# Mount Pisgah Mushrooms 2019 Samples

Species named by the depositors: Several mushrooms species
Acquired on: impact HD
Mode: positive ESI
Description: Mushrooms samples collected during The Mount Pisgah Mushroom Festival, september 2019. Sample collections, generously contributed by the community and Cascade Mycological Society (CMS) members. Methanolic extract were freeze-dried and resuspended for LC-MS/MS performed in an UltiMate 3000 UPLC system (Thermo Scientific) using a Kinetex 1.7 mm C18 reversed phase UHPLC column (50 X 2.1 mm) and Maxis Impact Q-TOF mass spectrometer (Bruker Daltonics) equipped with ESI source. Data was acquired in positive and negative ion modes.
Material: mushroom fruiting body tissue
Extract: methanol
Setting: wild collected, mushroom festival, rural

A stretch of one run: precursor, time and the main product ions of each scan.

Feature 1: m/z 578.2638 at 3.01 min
Strong (>40%) at m/z 365.1980.
Medium (10-40%) at m/z 173.1121	319.1939	366.2008.
Weak (<10%) at m/z 130.0240	191.1238	201.1081	277.1030	284.1505	302.1642	320.1706	330.1599	347.1842	348.1822.

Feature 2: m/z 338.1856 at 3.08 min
Strong (>40%) at m/z 168.0436	256.1542	274.1658.
Medium (10-40%) at m/z 140.0463	166.0642	187.1273	196.0408	228.1575	246.1703	275.1669	302.1620	320.1729	336.2060	338.1849.

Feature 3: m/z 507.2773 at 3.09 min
Strong (>40%) at m/z 343.1912	361.2039.
Medium (10-40%) at m/z 109.0732	130.0262	197.1154	236.0734	265.1045	308.1728	326.1645	344.1877	362.2075.
Weak (<10%) at m/z 170.0700	253.1005	345.1819.

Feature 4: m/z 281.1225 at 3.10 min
Strong (>40%) at m/z 281.1225.
Medium (10-40%) at m/z 95.0575	127.0068	159.0929	234.1198.
Weak (<10%) at m/z 113.9956	131.0602	137.0381	143.0604	147.0926	171.0935	224.1251	279.1058	279.1881.

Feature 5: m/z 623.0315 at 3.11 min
Strong (>40%) at m/z 540.0027	623.0312.
Medium (10-40%) at m/z 393.9627	413.9699	455.9826	475.9882	477.9840	541.0059	558.0141.
Weak (<10%) at m/z 289.9307	331.9442	351.9488	415.9657	457.9762.

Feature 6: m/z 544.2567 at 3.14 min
Strong (>40%) at m/z 343.1907.
Medium (10-40%) at m/z 197.1129	202.0450	344.1946.
Weak (<10%) at m/z 147.0929	156.0359	198.1154	214.1411	215.1443	297.1826	326.1638	327.1688	345.1981	544.2568.

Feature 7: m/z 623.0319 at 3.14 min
Strong (>40%) at m/z 540.0040	623.0320.
Medium (10-40%) at m/z 393.9614	413.9700	415.9650	455.9826	475.9883	477.9844	541.0068	558.0136.
Weak (<10%) at m/z 331.9427	351.9491	353.9453	457.9753.

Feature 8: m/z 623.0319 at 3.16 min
Strong (>40%) at m/z 540.0033	623.0317.
Medium (10-40%) at m/z 393.9633	413.9699	415.9657	455.9815	475.9906	477.9861	558.0135.
Weak (<10%) at m/z 289.9304	331.9410	351.9501	353.9446	541.0059.

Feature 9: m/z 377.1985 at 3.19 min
Strong (>40%) at m/z 230.1368	248.1485	268.1551	286.1667	296.1506	314.1628	332.1744.
Medium (10-40%) at m/z 173.1109	203.1236	231.1398	269.1580	287.1687	315.1678	342.1591.

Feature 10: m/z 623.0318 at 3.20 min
Strong (>40%) at m/z 540.0037	623.0317.
Medium (10-40%) at m/z 331.9410	393.9634	413.9674	415.9650	455.9840	475.9908	477.9847	558.0143.
Weak (<10%) at m/z 289.9293	351.9499	541.0032	604.2626.

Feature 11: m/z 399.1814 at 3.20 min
Strong (>40%) at m/z 399.1813.
Medium (10-40%) at m/z 354.1559	356.1888	382.1563	384.1809.
Weak (<10%) at m/z 123.0892	152.0187	173.1059	188.0643	189.1073	290.1657	340.1892	381.1638	397.1669.

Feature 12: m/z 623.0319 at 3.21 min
Strong (>40%) at m/z 540.0031	623.0316.
Medium (10-40%) at m/z 393.9635	413.9706	415.9646	455.9814	475.9889	477.9839	558.0153.
Weak (<10%) at m/z 202.0460	289.9301	331.9425	351.9510	541.0056.

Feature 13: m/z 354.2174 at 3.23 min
Strong (>40%) at m/z 166.1007	354.2169.
Medium (10-40%) at m/z 112.0846	150.1039	182.0607	318.1940.
Weak (<10%) at m/z 122.0333	164.0851	167.1048	179.0864	207.0830	225.0961	334.1876	336.2053.

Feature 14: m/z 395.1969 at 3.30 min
Strong (>40%) at m/z 395.1959.
Medium (10-40%) at m/z 377.1852.
Weak (<10%) at m/z 110.0440	173.1096	189.1073	213.1085	214.1424	287.1115	299.1084	314.1591	332.1349	354.1586	359.1699	393.1819.

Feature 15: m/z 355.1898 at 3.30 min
Strong (>40%) at m/z 355.1899.
Medium (10-40%) at m/z 104.0794.
Weak (<10%) at m/z 93.0401	121.0378	123.0176	137.0345	150.1082	159.0944	166.0996	179.0851	199.0894	219.1130	338.1764	353.1736.

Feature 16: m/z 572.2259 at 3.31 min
Strong (>40%) at m/z 161.9996	179.0281	247.1175	304.1246	343.1920	407.1565.
Medium (10-40%) at m/z 201.1079	219.1201	229.1040	344.1913	425.1655	443.1775	497.1887	572.2242.

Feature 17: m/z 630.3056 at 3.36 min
Strong (>40%) at m/z 179.0269	287.1873	305.1993.
Medium (10-40%) at m/z 162.0000	163.0889	233.0420	259.1889	277.2030	285.1721	288.1894	303.1826	306.2021	308.0788	380.2137.

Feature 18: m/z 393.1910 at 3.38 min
Strong (>40%) at m/z 123.0898	130.0246	135.0921	142.0248	150.0318	162.0322	173.1111	201.1086	229.1047	236.0379	246.1326	284.1524	330.1585.
Medium (10-40%) at m/z 228.1235.

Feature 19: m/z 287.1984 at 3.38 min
Strong (>40%) at m/z 187.1281	232.1524	244.1534.
Medium (10-40%) at m/z 96.0155	131.0607	145.0780	188.1313	233.1563	242.1387.
Weak (<10%) at m/z 173.1112	215.1251	216.1544	230.1372	245.1568.

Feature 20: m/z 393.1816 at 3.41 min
Strong (>40%) at m/z 282.1350	393.1795.
Medium (10-40%) at m/z 283.1374	300.1472	310.1321	356.1393.
Weak (<10%) at m/z 84.0135	171.0940	199.0924	201.1073	227.0908	244.1173	254.1384	328.1446.

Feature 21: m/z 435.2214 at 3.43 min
Strong (>40%) at m/z 265.0823	435.2210.
Medium (10-40%) at m/z 266.0854	293.0796	311.0907	371.2027	417.2098	418.2140.
Weak (<10%) at m/z 237.0862	257.0775	281.0777	283.0919	372.2066	399.1990.

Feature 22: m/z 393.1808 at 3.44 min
Strong (>40%) at m/z 393.1789.
Medium (10-40%) at m/z 230.1364	282.1345	341.2116.
Weak (<10%) at m/z 84.0495	201.1096	268.1537	286.1656	328.1451	328.1732	342.2100	356.1445	375.1685	391.1613.

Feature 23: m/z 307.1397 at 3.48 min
Strong (>40%) at m/z 289.1266	307.1388.
Medium (10-40%) at m/z 249.0946	290.1303	290.1653.
Weak (<10%) at m/z 99.0124	156.0406	169.0684	249.1273	262.1637	262.2006	264.1824	287.1058	305.1369.

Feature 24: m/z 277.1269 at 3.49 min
Strong (>40%) at m/z 277.1262.
Medium (10-40%) at m/z 119.0587	155.0615	156.0709	259.1139.
Weak (<10%) at m/z 105.0440	107.0587	117.0445	133.0717	135.0907	147.0209	171.0988	201.0703	251.0754.

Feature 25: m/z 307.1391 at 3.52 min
Strong (>40%) at m/z 289.1266	290.1969	307.1398.
Medium (10-40%) at m/z 133.0717	136.0504	163.0745	187.1249	232.1539	260.1497	262.2041	288.1827	291.2006	305.1234	305.2115.

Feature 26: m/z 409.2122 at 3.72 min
Strong (>40%) at m/z 407.1957	409.2117.
Weak (<10%) at m/z 119.0597	159.0176	198.0956	235.0797	254.1764	287.1124	303.1072	305.1236	306.1307	329.1134	377.1829	391.1987.

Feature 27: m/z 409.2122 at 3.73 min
Strong (>40%) at m/z 409.2120.
Medium (10-40%) at m/z 407.1960.
Weak (<10%) at m/z 81.0390	192.1178	215.0884	287.1129	311.1068	319.1364	334.2235	335.2340	359.1735	377.1796	391.1996	392.1989.

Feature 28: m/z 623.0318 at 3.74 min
Strong (>40%) at m/z 540.0038	623.0316.
Medium (10-40%) at m/z 393.9617	455.9813	475.9901	477.9853	558.0135.
Weak (<10%) at m/z 269.9234	331.9435	413.9684	415.9633	457.9761	478.9856	541.0058.

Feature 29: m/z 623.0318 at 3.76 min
Strong (>40%) at m/z 540.0041	623.0317.
Medium (10-40%) at m/z 393.9626	455.9824	475.9894	477.9844	558.0149.
Weak (<10%) at m/z 289.9309	290.9155	331.9439	351.9514	413.9706	415.9648	541.0025.

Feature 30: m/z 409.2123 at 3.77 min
Strong (>40%) at m/z 407.1968	409.2108.
Medium (10-40%) at m/z 287.1119	289.0925	319.1375	334.2253	391.2020.
Weak (<10%) at m/z 211.0768	303.1081	304.2126	305.1237	307.1115	316.2161	347.1687.

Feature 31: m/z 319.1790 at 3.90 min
Strong (>40%) at m/z 121.0376	163.0895	249.1324	289.1271.
Medium (10-40%) at m/z 95.0192	113.0315	135.0554	137.0693	147.0565	163.0509	179.0859	187.0919	231.1214	274.1668.

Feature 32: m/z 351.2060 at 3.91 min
Strong (>40%) at m/z 193.1025	195.0822	235.1161.
Medium (10-40%) at m/z 93.0401	121.0382	123.0184	135.0554	137.0353	139.0508	151.0521	153.0310	163.0898	179.0850	217.1059.

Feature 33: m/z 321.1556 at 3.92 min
Strong (>40%) at m/z 289.1279.
Medium (10-40%) at m/z 121.0377	290.1305	321.1543.
Weak (<10%) at m/z 83.0544	105.0415	109.0377	163.0888	165.1055	179.0864	242.1380	249.1317	274.1621	291.1368.

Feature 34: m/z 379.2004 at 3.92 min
Strong (>40%) at m/z 289.1284	318.1947	379.2011.
Medium (10-40%) at m/z 201.0688	290.1314	307.1384	321.1566	361.1894	377.1830.
Weak (<10%) at m/z 177.0930	181.0628	300.1838	319.1992	362.1910.

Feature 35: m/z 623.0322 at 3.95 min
Strong (>40%) at m/z 540.0036	623.0314.
Medium (10-40%) at m/z 393.9627	413.9697	415.9666	455.9819	475.9890	477.9837	558.0134.
Weak (<10%) at m/z 289.9307	331.9420	351.9485	457.9771	541.0035.

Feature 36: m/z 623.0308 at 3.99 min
Strong (>40%) at m/z 540.0034	623.0315.
Medium (10-40%) at m/z 393.9635	455.9839	475.9890	477.9835	558.0140.
Weak (<10%) at m/z 331.9427	351.9526	372.1690	375.1690	413.9698	415.9655	541.0055.

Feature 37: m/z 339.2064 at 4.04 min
Strong (>40%) at m/z 137.0350	179.0851	249.1329	265.1289	267.1447.
Medium (10-40%) at m/z 95.0203	95.0563	107.0588	109.0370	121.0392	123.0175	163.0891	268.1486	303.1862.

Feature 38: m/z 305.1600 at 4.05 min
Strong (>40%) at m/z 273.1318	305.1597.
Medium (10-40%) at m/z 161.0736	189.1075.
Weak (<10%) at m/z 93.0426	105.0401	119.0577	121.0401	135.0557	145.0783	147.0568	187.1248	232.1535	274.1367.

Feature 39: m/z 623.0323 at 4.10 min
Strong (>40%) at m/z 540.0027	623.0308.
Medium (10-40%) at m/z 345.1932	393.9626	413.9698	415.9654	455.9810	475.9901	477.9832	541.0048	558.0145.
Weak (<10%) at m/z 289.9293	331.9417	351.9517.

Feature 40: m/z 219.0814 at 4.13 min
Strong (>40%) at m/z 217.1055.
Medium (10-40%) at m/z 119.0580	137.0336	145.0750	147.0589	159.0925	173.1121.
Weak (<10%) at m/z 95.0176	95.0554	121.0385	143.0590	147.0189	159.0617	217.0237.

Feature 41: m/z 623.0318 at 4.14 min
Strong (>40%) at m/z 540.0034	623.0310.
Medium (10-40%) at m/z 393.9638	413.9695	455.9840	475.9888	477.9850	558.0142.
Weak (<10%) at m/z 289.9278	331.9413	351.9484	415.9664	457.9782	541.0073.

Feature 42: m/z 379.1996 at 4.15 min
Strong (>40%) at m/z 289.1275.
Medium (10-40%) at m/z 290.1324	361.1873	377.1882	379.1984.
Weak (<10%) at m/z 123.0161	137.0346	156.0362	202.0408	267.1468	287.1086	293.0930	307.1381	359.1766.

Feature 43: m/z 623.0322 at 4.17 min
Strong (>40%) at m/z 540.0035	623.0316.
Medium (10-40%) at m/z 393.9625	413.9701	415.9644	455.9820	475.9882	477.9843	558.0131.
Weak (<10%) at m/z 289.9307	331.9440	351.9509	375.2044	541.0040.

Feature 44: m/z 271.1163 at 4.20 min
Strong (>40%) at m/z 88.0461	256.2485	271.1162.
Medium (10-40%) at m/z 102.0635	106.0583.
Weak (<10%) at m/z 70.0331	81.0379	85.0717	119.0580	171.0928	186.1128	212.2193	228.2144	230.2298.

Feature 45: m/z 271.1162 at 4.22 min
Strong (>40%) at m/z 88.0460	106.0580	256.2484	271.1156.
Medium (10-40%) at m/z 70.0318	95.0566	102.0625	107.0592	229.1035	257.2498.
Weak (<10%) at m/z 165.0468	173.1097.

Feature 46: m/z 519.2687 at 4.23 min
Strong (>40%) at m/z 271.1157.
Medium (10-40%) at m/z 272.1201	289.1282.
Weak (<10%) at m/z 184.0518	273.1265	290.1303	291.1478	333.1921	339.1949	347.2079	484.3343	516.2880	517.3278	519.2720.

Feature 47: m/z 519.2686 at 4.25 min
Strong (>40%) at m/z 271.1161.
Medium (10-40%) at m/z 272.1193	289.1277.
Weak (<10%) at m/z 269.1000	273.1258	287.1100	290.1292	321.0907.

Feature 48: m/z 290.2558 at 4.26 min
Strong (>40%) at m/z 242.2314.
Medium (10-40%) at m/z 88.0454	243.2352	290.2561.
Weak (<10%) at m/z 118.0586	122.0546	143.0610	175.1268	185.1118	203.1251	228.2140	231.1205	249.1329	272.2426.

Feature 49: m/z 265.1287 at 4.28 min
Strong (>40%) at m/z 123.0177	149.0360.
Medium (10-40%) at m/z 91.0240	93.0404	95.0201	120.0305	121.0384	137.0346	150.0429.
Weak (<10%) at m/z 103.0260	124.0227	135.0191	163.0511	219.1199.

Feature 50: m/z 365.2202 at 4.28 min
Strong (>40%) at m/z 293.1583	365.2210.
Weak (<10%) at m/z 95.0550	121.0406	123.0535	131.0615	165.0692	195.0842	207.0463	294.1650	295.1674	299.2085	347.2115	363.2029.

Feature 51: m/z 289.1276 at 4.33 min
Strong (>40%) at m/z 289.1273.
Medium (10-40%) at m/z 287.1127.
Weak (<10%) at m/z 88.0453	95.0203	105.0420	123.0184	135.0556	135.0933	149.0747	185.1103	217.1101	242.2294	243.2338	255.0855.

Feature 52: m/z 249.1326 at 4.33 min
Strong (>40%) at m/z 123.0179.
Medium (10-40%) at m/z 95.0200	137.0343	149.0363	165.0324.
Weak (<10%) at m/z 91.0243	93.0406	105.0422	109.0368	120.0301	121.0386	124.0239	143.0620	221.1358.

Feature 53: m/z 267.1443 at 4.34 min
Strong (>40%) at m/z 123.0179.
Medium (10-40%) at m/z 95.0201	124.0228	137.0348	149.0357	165.0325	221.1357.
Weak (<10%) at m/z 91.0241	93.0405	109.0370	119.0581	121.0371	133.0768	249.1340.

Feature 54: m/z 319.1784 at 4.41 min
Strong (>40%) at m/z 233.1365.
Medium (10-40%) at m/z 109.0372	121.0384	135.0551	179.0859.
Weak (<10%) at m/z 105.0418	135.0194	161.0737	192.0937	205.1033	234.1418	235.1511	251.1496	303.1832.

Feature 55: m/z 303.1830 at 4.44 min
Strong (>40%) at m/z 109.0372	121.0395	135.0554	165.1050.
Medium (10-40%) at m/z 93.0404	95.0180	143.0613	145.0783	147.0566	147.0924	163.0889	179.0854	233.1378	259.1898.

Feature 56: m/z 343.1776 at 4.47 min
Strong (>40%) at m/z 287.1476	343.1759.
Medium (10-40%) at m/z 145.0405	145.0755	215.1240.
Weak (<10%) at m/z 109.0736	159.0568	169.0815	181.1122	289.0959	305.1965	307.1062	321.1272	339.1379.

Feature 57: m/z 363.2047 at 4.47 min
Strong (>40%) at m/z 363.2040.
Medium (10-40%) at m/z 215.1245	251.1084	284.1888	289.1295	345.1948	361.1888.
Weak (<10%) at m/z 145.0409	145.0751	193.1013	203.0839	287.1477	316.2113	343.1744.

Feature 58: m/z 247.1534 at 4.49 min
Strong (>40%) at m/z 131.0600	145.0408	215.1247.
Medium (10-40%) at m/z 91.0239	131.0245	143.0615	145.0771	157.0788	159.0575	187.1268.
Weak (<10%) at m/z 105.0419	117.0418	119.0584	146.0433.

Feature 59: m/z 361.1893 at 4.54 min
Strong (>40%) at m/z 361.1886.
Medium (10-40%) at m/z 203.0832	289.1244	359.1727.
Weak (<10%) at m/z 79.0245	93.0414	105.0405	193.0329	197.1126	204.0878	298.2079	305.1549	340.1710	343.1820.

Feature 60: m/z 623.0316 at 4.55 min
Strong (>40%) at m/z 540.0042	623.0325.
Medium (10-40%) at m/z 331.9420	393.9620	413.9700	455.9809	475.9884	477.9853	558.0150.
Weak (<10%) at m/z 289.9305	351.9474	415.9672	457.9761	541.0063.
